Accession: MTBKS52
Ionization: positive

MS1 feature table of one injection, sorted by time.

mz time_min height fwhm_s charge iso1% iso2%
172.005 10.33 8.3e0 6 - - -
618.278 10.33 3.0e0 3 - - -
337.257 10.34 1.2e1 5 - - -
100.019 10.34 5.5e0 3 - - -
110.023 10.36 3.0e1 6 - - -
208.939 10.36 3.0e0 4 - - -
367.169 10.37 1.0e1 3 - - -
476.280 10.38 3.0e1 4 - - -
139.993 10.38 2.9e1 7 - - -
569.239 10.38 5.1e0 3 - - -
405.357 10.38 4.1e0 5 - - -
102.513 10.38 2.0e0 4 - - -
142.995 10.39 8.1e0 4 - - -
100.012 10.39 8.1e0 4 - - -
112.820 10.39 3.0e0 4 - - -
101.508 10.40 6.1e0 3 - - -
359.228 10.40 3.0e0 5 - - -
113.016 10.41 1.3e1 4 - - -
149.986 10.41 2.0e0 4 - - -
241.891 10.42 2.1e1 5 - - -
111.987 10.42 1.7e1 8 - - -
633.294 10.42 4.1e0 2 - - -
122.967 10.42 2.0e0 4 - - -
130.014 10.43 1.0e1 5 - - -
730.293 10.44 3.8e1 8 - - -
115.970 10.45 2.1e1 7 - - -
169.985 10.45 1.4e1 7 - - -
111.523 10.46 2.7e1 6 - - -
114.014 10.46 4.1e0 6 - - -
115.966 10.47 3.0e1 13 - - -
367.154 10.47 1.9e1 5 - - -
117.935 10.47 4.1e0 4 - - -
109.018 10.47 3.0e0 5 - - -
335.262 10.48 2.6e1 8 - - -
113.022 10.48 1.1e1 2 - - -
677.384 10.48 6.1e0 3 - - -
178.997 10.48 3.0e0 3 - - -
497.325 10.49 2.4e1 11 - - -
595.289 10.49 6.1e0 5 - - -
100.017 10.49 1.3e1 4 - - -
159.969 10.49 1.2e1 6 - - -
153.997 10.49 1.0e1 5 - - -
700.371 10.49 9.1e0 4 - - -
355.293 10.49 6.1e0 4 - - -
130.009 10.50 7.1e0 5 - - -
694.417 10.51 3.2e1 6 - - -
100.509 10.51 2.6e1 10 - - -
335.268 10.51 2.5e1 7 - - -
182.986 10.51 1.7e1 5 - - -
366.161 10.51 1.1e1 3 - - -
336.275 10.51 1.0e1 7 - - -
153.128 10.51 4.1e0 5 - - -
111.521 10.52 2.5e1 10 - - -
699.385 10.52 1.8e1 3 - - -
126.965 10.52 6.1e0 4 - - -
130.970 10.53 3.7e1 21 - - -
367.650 10.53 6.1e0 3 - - -
101.012 10.53 5.1e0 7 - - -
100.955 10.53 3.0e0 5 - - -
114.021 10.53 3.0e0 3 - - -
112.519 10.54 1.3e1 9 - - -
149.952 10.54 5.1e0 4 - - -
138.979 10.54 4.1e0 5 - - -
115.969 10.54 2.3e1 39 - - -
154.998 10.55 1.8e1 5 - - -
169.982 10.55 1.5e1 4 - - -
101.511 10.55 5.1e0 9 - - -
376.345 10.55 3.0e0 4 - - -
113.014 10.56 1.1e1 5 - - -
171.998 10.56 8.1e0 3 - - -
109.025 10.56 4.1e0 3 - - -
128.954 10.58 3.6e1 6 - - -
117.969 10.58 7.2e0 5 - - -
412.207 10.58 5.1e0 3 - - -
149.962 10.59 4.3e0 6 - - -
477.294 10.60 2.0e1 3 - - -
101.507 10.60 6.1e0 4 - - -
184.988 10.60 2.5e1 4 - - -
112.519 10.60 2.0e1 2 - - -
117.961 10.61 9.1e0 4 - - -
241.895 10.63 2.2e1 12 - - -
110.517 10.63 7.0e0 4 - - -
116.978 10.63 2.0e0 6 - - -
153.087 10.63 2.0e0 5 - - -
730.309 10.64 1.8e1 6 - - -
126.970 10.64 4.1e0 3 - - -
101.013 10.64 2.2e0 2 - - -
113.020 10.65 1.3e1 7 - - -
731.287 10.65 8.1e0 4 - - -
128.956 10.65 3.4e1 13 - - -
102.128 10.65 6.5e0 4 - - -
114.972 10.65 5.1e0 4 - - -
239.888 10.66 4.1e0 4 - - -
146.976 10.68 6.0e0 8 - - -
124.955 10.68 4.1e0 2 - - -
139.028 10.68 4.1e0 5 - - -
187.959 10.69 5.1e0 5 - - -
111.987 10.70 1.6e1 6 - - -
156.982 10.70 7.2e0 5 - - -
101.018 10.70 4.1e0 4 - - -
236.951 10.71 5.1e0 6 - - -
277.621 10.71 4.1e0 3 - - -
130.969 10.72 2.9e1 6 - - -
100.012 10.72 9.1e0 6 - - -
159.974 10.73 2.0e1 6 - - -
101.073 10.73 1.1e1 6 - - -
112.958 10.74 8.9e0 5 - - -
213.897 10.74 4.6e0 7 - - -
113.015 10.75 1.1e1 4 - - -
126.963 10.76 7.1e0 2 - - -
109.016 10.76 2.0e0 3 - - -
100.958 10.76 5.1e0 4 - - -
184.986 10.77 2.3e1 7 - - -
111.524 10.78 2.5e1 10 - - -
114.018 10.80 4.1e0 3 - - -
159.971 10.82 1.7e1 6 - - -
145.933 10.82 9.1e0 6 - - -
223.990 10.82 7.1e0 4 - - -
102.097 10.82 3.0e0 5 - - -
112.516 10.83 1.2e1 6 - - -
100.012 10.83 9.9e0 7 - - -
112.955 10.83 9.0e0 2 - - -
110.518 10.84 5.1e0 4 - - -
348.146 10.84 4.1e0 4 - - -
157.094 10.84 3.0e0 5 - - -
165.992 10.86 9.1e0 6 - - -
102.035 10.87 8.1e0 4 - - -
140.954 10.87 6.4e0 2 - - -
476.276 10.87 2.7e1 2 - - -
158.005 10.88 1.5e1 4 - - -
153.011 10.88 3.0e0 4 - - -
241.890 10.89 2.2e1 10 - - -
278.222 10.89 1.5e1 4 - - -
213.891 10.89 5.1e0 4 - - -
146.987 10.89 4.1e0 4 - - -
130.005 10.89 4.1e0 5 - - -
137.968 10.90 5.1e0 4 - - -
101.510 10.90 4.2e0 5 - - -
286.941 10.90 2.0e0 4 - - -
128.957 10.91 3.7e1 4 - - -
243.892 10.91 8.8e0 5 - - -
102.012 10.91 6.8e0 3 - - -
519.331 10.92 1.5e1 4 - - -
100.511 10.93 3.3e1 15 - - -
139.992 10.93 3.3e1 4 - - -
127.970 10.93 4.5e0 4 - - -
145.961 10.93 9.8e0 8 - - -
144.984 10.93 7.1e0 6 - - -
306.893 10.93 3.0e0 3 - - -
334.256 10.94 2.0e1 2 - - -
124.959 10.94 4.1e0 5 - - -
112.131 10.94 2.0e0 4 - - -
115.965 10.95 1.9e1 6 - - -
140.998 10.95 1.6e1 9 - - -
126.968 10.97 5.1e0 3 - - -
153.981 10.97 3.0e0 4 - - -
100.959 10.98 5.1e0 3 - - -
335.263 10.98 7.1e0 4 - - -
101.511 10.98 6.1e0 5 - - -
180.983 10.98 2.0e0 5 - - -
101.968 10.98 2.0e0 5 - - -
165.988 10.99 1.0e1 5 - - -
102.513 11.00 3.0e0 3 - - -
112.521 11.01 1.6e1 20 - - -
184.990 11.02 2.9e1 3 - - -
199.986 11.02 5.1e0 3 - - -
313.904 11.02 5.1e0 3 - - -
108.968 11.03 2.0e0 6 - - -
125.968 11.04 7.1e0 4 - - -
204.973 11.04 4.1e0 5 - - -
130.969 11.04 3.3e1 15 - - -
153.984 11.04 1.1e1 3 - - -
125.977 11.04 4.1e0 5 - - -
109.022 11.04 4.1e0 6 - - -
112.102 11.05 3.0e0 4 - - -
158.005 11.06 1.5e1 8 - - -
114.973 11.06 7.1e0 4 - - -
505.266 11.07 2.0e1 7 - - -
140.957 11.07 8.3e0 7 - - -
176.987 11.07 2.0e0 6 - - -
113.015 11.08 1.1e1 4 - - -
114.018 11.08 3.0e0 3 - - -
111.981 11.09 1.1e1 4 - - -
137.962 11.09 7.1e0 5 - - -
129.955 11.09 3.0e0 2 - - -
635.228 11.10 1.2e1 3 - - -
488.259 11.10 3.2e0 4 - - -
147.958 11.10 3.0e0 3 - - -
139.994 11.11 3.4e1 7 - - -
661.435 11.11 2.0e0 5 - - -
100.012 11.12 1.0e1 5 - - -
223.996 11.12 8.1e0 3 - - -
169.987 11.12 8.1e0 7 - - -
146.987 11.12 3.0e0 4 - - -
139.469 11.12 2.0e0 6 - - -
579.292 11.13 3.5e1 5 - - -
633.223 11.13 1.6e1 6 - - -
452.246 11.13 9.1e0 4 - - -
110.523 11.13 4.1e0 5 - - -
127.974 11.13 3.0e0 5 - - -
110.956 11.14 5.1e0 5 - - -
143.961 11.15 1.7e1 3 - - -
113.020 11.15 1.5e1 4 - - -
171.993 11.15 1.2e1 3 - - -
278.232 11.15 1.0e1 4 - - -
114.974 11.15 9.1e0 7 - - -
108.028 11.15 2.0e0 5 - - -
113.519 11.15 2.0e0 4 - - -
159.968 11.16 1.2e1 5 - - -
102.012 11.16 7.1e0 5 - - -
482.302 11.16 2.0e0 5 - - -
580.287 11.17 1.7e1 6 - - -
412.215 11.17 6.1e0 7 - - -
558.146 11.17 2.0e0 3 - - -
111.987 11.18 1.9e1 5 - - -
153.005 11.18 3.0e0 6 - - -
180.013 11.18 2.0e0 5 - - -
117.966 11.19 1.6e1 6 - - -
158.010 11.19 1.2e1 5 - - -
101.510 11.19 7.1e0 8 - - -
260.891 11.19 6.1e0 5 - - -
353.267 11.20 2.6e1 3 - - -
636.239 11.20 4.1e0 5 - - -
184.992 11.21 2.3e1 5 - - -
139.020 11.21 4.0e0 3 - - -
635.217 11.22 1.4e1 3 - - -
100.015 11.22 1.1e1 11 - - -
637.216 11.22 7.1e0 4 - - -
701.384 11.22 4.1e0 3 - - -
130.972 11.23 3.0e1 13 - - -
274.879 11.23 6.1e0 4 - - -
221.056 11.23 2.0e0 4 - - -
149.027 11.24 2.3e0 3 - - -
571.201 11.24 2.0e0 3 - - -
452.265 11.25 1.1e1 4 - - -
102.136 11.25 6.1e0 3 - - -
102.033 11.25 5.1e0 4 - - -
143.961 11.26 2.8e1 5 - - -
559.185 11.26 7.1e0 3 - - -
101.011 11.26 6.1e0 7 - - -
154.994 11.26 2.1e1 5 - - -
143.968 11.26 1.9e1 5 - - -
505.255 11.26 1.4e1 7 - - -
169.986 11.26 8.1e0 3 - - -
338.286 11.26 4.4e0 7 - - -
142.957 11.26 4.1e0 5 - - -
112.962 11.28 8.6e0 10 - - -
482.361 11.28 5.1e0 6 - - -
100.957 11.29 4.1e0 6 - - -
172.962 11.29 2.0e0 3 - - -
169.980 11.30 1.2e1 3 - - -
110.522 11.30 5.1e0 8 - - -
310.217 11.31 2.0e0 4 - - -
115.967 11.31 2.4e1 4 - - -
111.985 11.31 1.6e1 4 - - -
142.993 11.31 7.1e0 5 - - -
559.193 11.32 8.1e0 3 - - -
184.989 11.33 3.1e1 3 - - -
336.267 11.33 1.5e1 4 - - -
467.120 11.33 4.1e0 3 - - -
114.018 11.33 4.1e0 4 - - -
158.008 11.35 1.3e1 14 - - -
102.129 11.36 9.1e0 3 - - -
619.253 11.36 7.1e0 6 - - -
154.998 11.37 1.1e1 4 - - -
303.891 11.37 4.1e0 7 - - -
403.156 11.37 3.0e0 3 - - -
635.211 11.38 1.3e1 6 - - -
142.967 11.38 7.1e0 6 - - -
165.985 11.39 1.4e1 4 - - -
412.207 11.39 1.1e1 7 - - -
101.072 11.39 1.0e1 5 - - -
111.522 11.40 2.7e1 32 - - -
100.016 11.40 9.1e0 7 - - -
621.258 11.40 3.0e0 5 - - -
117.965 11.41 1.1e1 3 - - -
335.268 11.42 3.8e1 4 - - -
140.999 11.42 1.6e1 5 - - -
112.957 11.42 8.2e0 8 - - -
130.015 11.42 6.1e0 4 - - -
139.990 11.42 3.5e1 4 - - -
140.955 11.42 9.1e0 5 - - -
100.958 11.42 3.0e0 2 - - -
633.199 11.43 1.0e1 7 - - -
159.977 11.43 6.1e0 6 - - -
103.957 11.43 5.1e0 8 - - -
149.952 11.44 5.1e0 4 - - -
260.906 11.44 4.1e0 6 - - -
117.963 11.45 1.2e1 6 - - -
632.231 11.46 6.1e0 4 - - -
128.957 11.47 3.6e1 12 - - -
241.896 11.47 2.1e1 4 - - -
154.990 11.47 2.0e1 7 - - -
141.003 11.47 1.6e1 4 - - -
109.023 11.47 5.1e0 4 - - -
110.521 11.47 5.1e0 4 - - -
453.227 11.47 2.0e0 3 - - -
172.957 11.47 3.0e0 5 - - -
174.961 11.47 3.0e0 5 - - -
579.299 11.48 3.4e1 6 - - -
113.521 11.48 4.1e0 3 - - -
639.222 11.49 6.1e0 4 - - -
156.980 11.50 9.9e0 4 - - -
113.018 11.51 1.7e1 16 - - -
101.964 11.51 5.1e0 6 - - -
114.966 11.51 5.1e0 5 - - -
241.890 11.52 1.9e1 4 - - -
142.997 11.52 7.7e0 4 - - -
102.097 11.52 3.0e0 6 - - -
182.980 11.53 2.6e1 8 - - -
597.312 11.53 9.1e0 5 - - -
165.989 11.53 9.1e0 6 - - -
137.967 11.53 7.1e0 4 - - -
114.017 11.53 6.1e0 7 - - -
559.168 11.53 6.1e0 2 - - -
100.013 11.54 1.0e1 6 - - -
101.509 11.54 7.1e0 5 - - -
102.509 11.54 6.1e0 2 - - -
109.522 11.55 3.0e0 3 - - -
597.320 11.56 1.3e1 6 - - -
159.975 11.56 7.5e0 4 - - -
309.210 11.56 5.1e0 5 - - -
102.132 11.56 4.1e0 5 - - -
116.976 11.56 2.0e0 3 - - -
130.968 11.57 2.8e1 7 - - -
573.234 11.57 2.0e0 4 - - -
314.080 11.57 2.0e0 5 - - -
184.989 11.58 2.8e1 12 - - -
112.970 11.58 9.5e0 4 - - -
471.150 11.58 5.1e0 5 - - -
169.981 11.59 1.2e1 5 - - -
101.076 11.60 1.0e1 5 - - -
313.906 11.60 5.1e0 6 - - -
473.170 11.60 3.0e0 4 - - -
108.965 11.60 2.0e0 3 - - -
240.098 11.60 2.0e0 5 - - -
112.141 11.61 1.5e0 5 - - -
117.963 11.62 1.3e1 6 - - -
145.959 11.62 1.2e1 3 - - -
213.879 11.62 4.1e0 5 - - -
157.087 11.62 2.0e0 4 - - -
140.956 11.63 6.3e0 5 - - -
158.004 11.64 1.1e1 6 - - -
102.128 11.64 4.1e0 8 - - -
147.956 11.64 3.0e0 4 - - -
241.889 11.64 2.2e1 10 - - -
100.013 11.64 1.2e1 6 - - -
116.972 11.65 2.0e0 6 - - -
515.341 11.66 4.1e0 2 - - -
109.519 11.66 4.1e0 4 - - -
284.928 11.66 4.1e0 4 - - -
110.521 11.67 7.1e0 11 - - -
186.963 11.68 3.7e1 8 - - -
279.237 11.68 2.9e1 14 - - -
679.433 11.68 5.1e0 6 - - -
246.890 11.68 2.0e0 3 - - -
633.211 11.68 2.0e0 3 - - -
143.961 11.69 2.8e1 3 - - -
130.974 11.69 2.2e1 7 - - -
507.286 11.69 1.2e1 3 - - -
117.965 11.69 1.1e1 7 - - -
112.960 11.69 1.1e1 6 - - -
124.958 11.69 6.1e0 4 - - -
111.523 11.69 3.1e1 19 - - -
258.894 11.69 8.2e0 2 - - -
182.201 11.69 3.0e0 4 - - -
114.073 11.69 2.0e0 6 - - -
242.893 11.70 6.1e0 5 - - -
112.520 11.71 1.9e1 10 - - -
261.225 11.71 9.1e0 4 - - -
159.969 11.71 8.5e0 10 - - -
111.594 11.71 4.1e0 4 - - -
579.304 11.72 1.4e1 9 - - -
156.996 11.72 1.1e1 5 - - -
169.984 11.73 1.2e1 8 - - -
108.965 11.73 3.0e0 4 - - -
115.969 11.74 2.3e1 18 - - -
101.510 11.74 6.8e0 4 - - -
143.965 11.75 2.3e1 4 - - -
145.953 11.75 2.2e1 5 - - -
336.263 11.75 8.1e0 5 - - -
178.995 11.75 7.1e0 3 - - -
166.969 11.75 3.0e0 5 - - -
196.000 11.75 3.0e0 5 - - -
101.963 11.76 2.0e0 5 - - -
282.912 11.77 4.6e0 4 - - -
130.972 11.79 1.9e1 4 - - -
196.000 11.79 3.0e0 5 - - -
113.018 11.80 2.1e1 8 - - -
143.961 11.81 3.3e1 16 - - -
142.987 11.81 9.9e0 5 - - -
102.020 11.81 6.1e0 4 - - -
166.989 11.81 3.0e0 8 - - -
124.964 11.82 8.1e0 4 - - -
244.891 11.82 5.1e0 5 - - -
158.004 11.83 1.2e1 5 - - -
163.997 11.83 1.0e1 8 - - -
241.891 11.84 2.1e1 7 - - -
112.520 11.84 1.9e1 5 - - -
100.012 11.84 1.1e1 8 - - -
